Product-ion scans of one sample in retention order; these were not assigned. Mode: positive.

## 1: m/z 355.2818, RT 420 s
77.0010;25 / 95.0189;28 / 97.0467;27 / 99.0627;36
100.0536;26 / 116.0620;17 / 117.0760;22 / 147.0878;24
179.1754;26 / 245.2266;19 / 268.2170;18 / 295.2793;21
303.2701;27 / 309.3149;16 / 313.2957;16 / 314.3002;29
329.2889;18 / 331.3061;99 / 333.3181;31 / 340.2969;17
349.3151;19 / 355.2798;1000

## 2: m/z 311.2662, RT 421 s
95.0828;450 / 177.0695;983 / 288.9654;833 / 309.2057;1000

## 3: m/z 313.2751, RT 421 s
95.0887;150 / 109.1021;164 / 161.0977;122 / 256.1165;172
275.2719;139 / 279.2589;125 / 296.1533;139 / 311.1773;81
311.2520;1000 / 311.2999;56

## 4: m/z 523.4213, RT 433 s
89.0640;246 / 101.0978;103 / 113.1338;97 / 117.0959;93
125.1321;109 / 133.0866;692 / 175.0927;115 / 175.1357;135
177.1141;1000 / 221.1478;207 / 283.2640;111 / 283.7242;81
284.1743;107 / 285.2813;302 / 327.2047;543 / 329.2964;147
330.3147;81 / 369.3066;95 / 449.2535;83 / 492.2906;103
521.3316;119 / 523.4138;825

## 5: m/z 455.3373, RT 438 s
91.0670;62 / 109.0651;15 / 175.1533;56 / 239.1415;47
283.2608;69 / 305.2259;82 / 305.9534;23 / 323.1831;40
353.2492;32 / 413.3629;21 / 413.4376;36 / 421.3350;44
435.3720;100 / 436.3653;97 / 437.3582;44 / 453.0637;31
453.3195;45 / 453.4037;48 / 455.3314;1000

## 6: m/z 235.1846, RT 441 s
86.0976;173 / 87.1046;35 / 190.9996;30 / 217.1269;28
235.1817;1000

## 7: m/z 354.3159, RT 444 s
95.0823;51 / 97.1043;44 / 117.0754;115 / 133.0645;41
147.0844;81 / 244.1020;56 / 313.2959;156 / 314.2936;122
331.3019;1000 / 332.3068;150 / 333.2980;54 / 349.3150;129
354.3192;589

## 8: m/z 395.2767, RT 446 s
184.1355;119 / 201.1628;164 / 221.1110;59 / 232.0645;111
281.1265;41 / 283.1097;47 / 341.0759;47 / 374.0475;73
393.1951;57 / 393.2250;83 / 395.2739;1000

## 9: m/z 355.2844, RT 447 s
77.0052;57 / 94.9844;56 / 97.0498;55 / 97.1046;81
99.0640;120 / 111.1209;63 / 113.0281;95 / 137.0588;82
244.2143;61 / 275.1636;46 / 283.1098;58 / 296.1431;44
313.2969;106 / 315.2865;43 / 331.3031;1000 / 332.3090;102
333.3172;49 / 349.3227;68 / 350.3086;81 / 355.2859;983

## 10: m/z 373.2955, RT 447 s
95.0874;124 / 97.0996;157 / 127.1073;166 / 155.1453;205
201.1487;1000 / 229.1814;426 / 230.1851;93 / 355.2886;673
356.2902;71 / 371.3332;55

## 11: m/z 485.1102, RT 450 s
161.1287;152 / 163.1582;238 / 167.0569;252 / 170.0790;257
175.1313;190 / 188.1383;310 / 214.1138;214 / 218.1182;229
245.1429;305 / 251.1751;252 / 313.2802;214 / 330.9562;100
360.0206;257 / 423.3186;171 / 425.3442;157 / 443.3260;167
446.1224;195 / 452.3368;162 / 457.3647;162 / 483.3343;109
483.4167;190 / 485.1093;1000

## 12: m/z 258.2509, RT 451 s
83.0465;86 / 86.1106;66 / 95.0872;163 / 97.1073;68
98.1061;104 / 103.0766;240 / 104.0834;60 / 109.1034;55
111.0823;59 / 111.1145;76 / 123.1181;70 / 144.1071;61
145.1205;79 / 173.1496;126 / 174.1467;64 / 175.0892;68
177.1655;68 / 181.1600;87 / 187.1712;57 / 191.1756;57
195.1700;97 / 258.2492;1000

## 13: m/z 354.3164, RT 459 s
95.0140;56 / 97.1039;68 / 101.0418;52 / 121.0704;64
127.0919;55 / 129.0774;57 / 131.0880;108 / 135.0868;61
147.0840;107 / 149.0993;90 / 150.0978;60 / 172.1150;55
197.0843;72 / 251.2773;59 / 295.2644;91 / 313.2900;188
314.2828;84 / 331.3031;1000 / 332.3020;378 / 333.3039;68
349.3106;122 / 354.3150;841

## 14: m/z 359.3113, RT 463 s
95.0868;200 / 97.1063;82 / 109.1034;98 / 111.1160;90
137.1366;230 / 153.1615;47 / 249.2574;63 / 267.2694;962
268.2730;210 / 285.2775;107 / 341.3070;1000 / 342.3111;281

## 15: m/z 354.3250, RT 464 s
85.1004;65 / 95.0153;62 / 97.0477;80 / 97.1036;144
101.0444;127 / 103.0562;79 / 107.0574;70 / 108.0485;65
129.1120;82 / 135.0807;64 / 140.0797;77 / 145.1003;65
187.1392;67 / 253.1550;89 / 293.1406;61 / 313.2892;338
314.2877;96 / 331.3010;1000 / 332.3038;605 / 335.2894;62
349.3096;127 / 350.3128;89

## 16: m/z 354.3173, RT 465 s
113.0753;64 / 131.0853;59 / 137.1365;69 / 139.1517;81
147.0858;51 / 177.1296;55 / 231.1178;51 / 285.2602;49
313.2887;134 / 314.3023;28 / 327.2700;42 / 329.2809;71
331.3018;509 / 332.2997;131 / 349.3110;24 / 354.3194;1000

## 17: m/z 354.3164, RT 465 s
99.0669;82 / 103.0553;51 / 107.0520;57 / 113.0832;100
121.0699;55 / 131.0888;50 / 163.1102;43 / 185.1607;42
225.0909;50 / 227.1844;43 / 293.1277;58 / 295.2770;46
313.2905;187 / 314.2921;78 / 329.2861;72 / 331.3021;1000
332.3062;290 / 333.2978;92 / 349.3185;66 / 350.3068;49
354.3197;748

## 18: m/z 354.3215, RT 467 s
93.0371;47 / 95.0181;106 / 121.0669;58 / 132.0907;71
231.1460;54 / 295.2320;50 / 295.2880;53 / 311.2687;41
313.1685;51 / 313.2929;172 / 331.3011;1000 / 331.4125;71
332.2979;265 / 333.3104;101 / 349.3065;57 / 354.3185;897

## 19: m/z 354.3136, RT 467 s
89.0442;107 / 99.0622;140 / 111.0638;67 / 113.0765;75
117.0717;137 / 121.0713;66 / 231.1267;41 / 285.2644;45
293.2664;66 / 313.2865;267 / 314.2907;67 / 331.3042;1000
332.3062;384 / 349.3126;123 / 354.3176;863

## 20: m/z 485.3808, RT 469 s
85.1031;15 / 126.0317;13 / 169.0841;7 / 178.0914;20
183.0573;18 / 311.3042;13 / 325.2115;15 / 340.9818;7
357.3175;9 / 426.9783;11 / 450.4048;10 / 483.2166;10
483.3647;18 / 485.3869;1000

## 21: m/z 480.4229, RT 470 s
133.0819;72 / 149.0247;118 / 151.0967;109 / 196.1230;84
225.2755;44 / 239.1341;91 / 239.1572;223 / 334.3162;107
357.3425;82 / 375.3398;77 / 381.2887;86 / 419.0905;47
443.3663;77 / 461.3269;42 / 463.3998;1000 / 464.4016;358
477.3335;70 / 480.4186;179

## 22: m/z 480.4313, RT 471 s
133.0859;85 / 137.0661;74 / 177.1107;68 / 239.1553;192
313.3044;105 / 419.3670;70 / 435.3200;82 / 437.3251;76
445.3755;64 / 463.3992;1000 / 464.4078;335 / 465.4055;73
480.4288;176

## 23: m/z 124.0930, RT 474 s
84.9467;1000

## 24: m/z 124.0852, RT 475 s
123.0911;35 / 124.0358;106 / 124.0875;1000

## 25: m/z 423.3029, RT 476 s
191.1805;71 / 226.1704;52 / 235.1315;38 / 245.2284;55
333.2555;120 / 338.2933;65 / 383.1666;54 / 385.3531;43
403.3311;36 / 421.2056;19 / 421.3806;51 / 423.3068;1000

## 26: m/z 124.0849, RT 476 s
123.0668;46 / 123.0983;65 / 124.0377;240 / 124.0868;1000

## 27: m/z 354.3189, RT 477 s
97.0529;123 / 97.1021;82 / 99.0546;157 / 111.0577;93
117.0802;172 / 121.0740;125 / 131.0723;167 / 147.0863;86
159.1211;137 / 189.1077;88 / 280.1240;110 / 295.2884;92
298.1293;97 / 313.3018;187 / 314.2949;267 / 331.3037;804
331.9237;92 / 332.3061;454 / 333.2970;135 / 349.3073;176
349.3290;179 / 354.3218;1000

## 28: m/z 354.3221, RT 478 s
77.0077;43 / 97.1010;94 / 113.0869;50 / 117.0724;51
121.0622;38 / 131.0879;52 / 132.0889;91 / 139.0894;34
147.0855;83 / 313.2990;159 / 314.2906;78 / 331.3022;849
332.3034;306 / 349.3156;102 / 350.3122;57 / 354.3181;1000

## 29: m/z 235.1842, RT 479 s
86.0969;107 / 87.0991;28 / 95.0188;37 / 178.1087;25
190.1676;26 / 217.0627;18 / 235.1806;1000

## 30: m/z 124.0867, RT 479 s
123.0914;38 / 124.0371;184 / 124.0879;1000

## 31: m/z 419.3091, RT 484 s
139.1150;44 / 285.0476;85 / 295.2472;53 / 361.1939;60
385.2068;53 / 417.1526;41 / 417.2193;112 / 419.3148;1000

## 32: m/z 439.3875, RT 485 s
95.0866;134 / 111.1149;179 / 121.0536;204 / 123.1158;240
135.1186;237 / 137.1317;129 / 173.1266;134 / 191.1830;212
202.1685;151 / 203.1783;240 / 218.2112;126 / 233.1504;210
273.2219;142 / 280.1224;162 / 287.2398;131 / 299.2918;156
325.1409;187 / 329.2921;126 / 380.3079;207 / 399.2530;131
437.3403;204 / 439.3940;1000

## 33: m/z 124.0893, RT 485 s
107.0759;32 / 124.0872;1000

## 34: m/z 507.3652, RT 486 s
101.0662;495 / 179.0710;369 / 188.1643;486 / 229.1488;1000
245.0376;456 / 267.1082;466 / 267.2694;534 / 285.1309;398
297.1363;486 / 312.2786;107 / 319.1168;680 / 322.0644;680
365.2171;515 / 389.2155;456 / 434.2327;418 / 449.3284;301
449.8035;117 / 452.2380;155 / 491.3835;612 / 505.3812;340

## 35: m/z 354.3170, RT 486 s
95.0146;100 / 99.0613;52 / 100.0647;43 / 113.0749;43
117.0733;144 / 147.0834;75 / 313.2883;64 / 314.2910;56
331.2996;1000 / 332.3082;198 / 333.2958;131 / 349.3161;95
354.3190;852

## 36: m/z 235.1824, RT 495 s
86.0970;169 / 87.0978;28 / 113.0586;16 / 188.0912;31
235.1802;1000

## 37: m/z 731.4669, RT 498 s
103.0788;77 / 122.1005;51 / 133.0811;56 / 164.0784;60
171.0910;69 / 175.1329;65 / 176.1364;49 / 211.0939;60
221.1405;77 / 249.1080;195 / 311.2971;65 / 337.2006;59
339.1624;51 / 349.1573;50 / 393.2055;58 / 412.3624;64
417.2898;53 / 475.2268;68 / 543.3676;92 / 711.5627;62
729.4679;50 / 731.4715;1000

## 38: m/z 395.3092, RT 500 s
133.0965;527 / 136.1249;688 / 138.1381;667 / 145.0987;452
148.1174;473 / 156.1043;720 / 157.1025;623 / 159.1183;989
161.1304;1000 / 187.1446;559 / 190.1134;505 / 201.1600;731
203.1786;398 / 205.1964;699 / 233.2314;634 / 255.2009;527
261.2756;484 / 275.2849;656 / 287.2699;430 / 338.3495;591
380.3174;430 / 393.2885;537

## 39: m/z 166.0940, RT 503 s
107.0485;1000 / 124.0920;779 / 125.0902;779 / 126.0742;247

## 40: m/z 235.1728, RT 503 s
86.0957;1000 / 87.0980;170

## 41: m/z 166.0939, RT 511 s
109.0032;81 / 120.0836;72 / 124.0900;1000 / 125.0857;157
133.9789;122 / 148.0879;134 / 150.0692;141

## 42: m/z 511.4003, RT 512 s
133.0879;53 / 137.1279;46 / 151.0845;79 / 168.0334;37
191.0220;55 / 305.9315;18 / 306.9321;35 / 311.1262;33
311.2707;28 / 327.3221;11 / 339.0897;40 / 471.3973;37
481.1615;20 / 509.2308;38 / 511.3941;1000

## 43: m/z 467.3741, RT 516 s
124.0825;72 / 147.1199;61 / 159.1214;68 / 161.1152;52
175.0374;117 / 181.1079;71 / 249.2208;75 / 295.1893;43
298.3418;88 / 343.8999;93 / 347.1653;49 / 395.2286;36
408.2451;84 / 411.3328;75 / 415.7569;55 / 433.3924;32
449.1494;54 / 465.2690;100 / 465.3639;115 / 467.3689;1000

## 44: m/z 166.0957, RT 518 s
124.0864;137 / 166.0983;1000

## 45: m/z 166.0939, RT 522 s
107.0572;34 / 124.0864;142 / 124.8727;11 / 125.0690;35
148.0872;27 / 166.0972;1000

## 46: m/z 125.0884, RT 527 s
124.0871;1000 / 124.1177;8 / 125.0786;155 / 125.0865;161

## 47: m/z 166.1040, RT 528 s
95.0856;175 / 120.0783;109 / 124.0873;1000 / 125.0652;100

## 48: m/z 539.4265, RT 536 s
137.0593;79 / 139.1525;82 / 173.1509;101 / 190.0210;63
190.9124;79 / 224.1134;50 / 230.1549;91 / 234.1091;41
282.2829;112 / 287.1480;64 / 310.1726;112 / 330.1560;86
350.2954;82 / 359.1935;44 / 372.2107;86 / 426.3165;77
474.0566;22 / 536.4757;58 / 536.5992;24 / 537.2286;79
537.3983;107 / 539.4250;1000

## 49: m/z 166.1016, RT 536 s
124.0845;1000 / 125.0797;602

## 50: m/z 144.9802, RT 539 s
103.9559;63 / 104.0447;329 / 121.9685;707 / 122.9721;53
131.9655;70 / 144.9837;1000

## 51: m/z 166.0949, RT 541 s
83.0638;30 / 124.0900;161 / 125.0662;13 / 139.1103;21
148.0908;27 / 166.0974;1000

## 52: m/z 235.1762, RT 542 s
86.0971;128 / 169.0341;12 / 176.0450;15 / 190.1031;14
194.0251;13 / 235.1799;1000

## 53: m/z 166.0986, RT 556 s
120.0830;63 / 124.0899;215 / 166.0973;1000

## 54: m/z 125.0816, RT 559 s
97.0738;58 / 125.0851;1000

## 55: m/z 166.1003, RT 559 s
124.0876;308 / 125.0713;93 / 151.0178;33 / 166.0971;1000

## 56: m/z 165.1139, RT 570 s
98.0556;93 / 124.0903;1000 / 148.0886;87 / 149.0907;78
165.1107;1000

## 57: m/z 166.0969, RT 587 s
107.0604;64 / 124.0869;109 / 125.0697;97 / 166.1003;1000

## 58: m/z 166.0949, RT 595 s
124.0849;110 / 151.0037;33 / 166.0971;1000

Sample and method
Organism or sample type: Homo sapiens
Mass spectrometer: maXis
Preparation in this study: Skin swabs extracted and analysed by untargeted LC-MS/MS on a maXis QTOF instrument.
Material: skin swab
Clinical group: healthy
Project: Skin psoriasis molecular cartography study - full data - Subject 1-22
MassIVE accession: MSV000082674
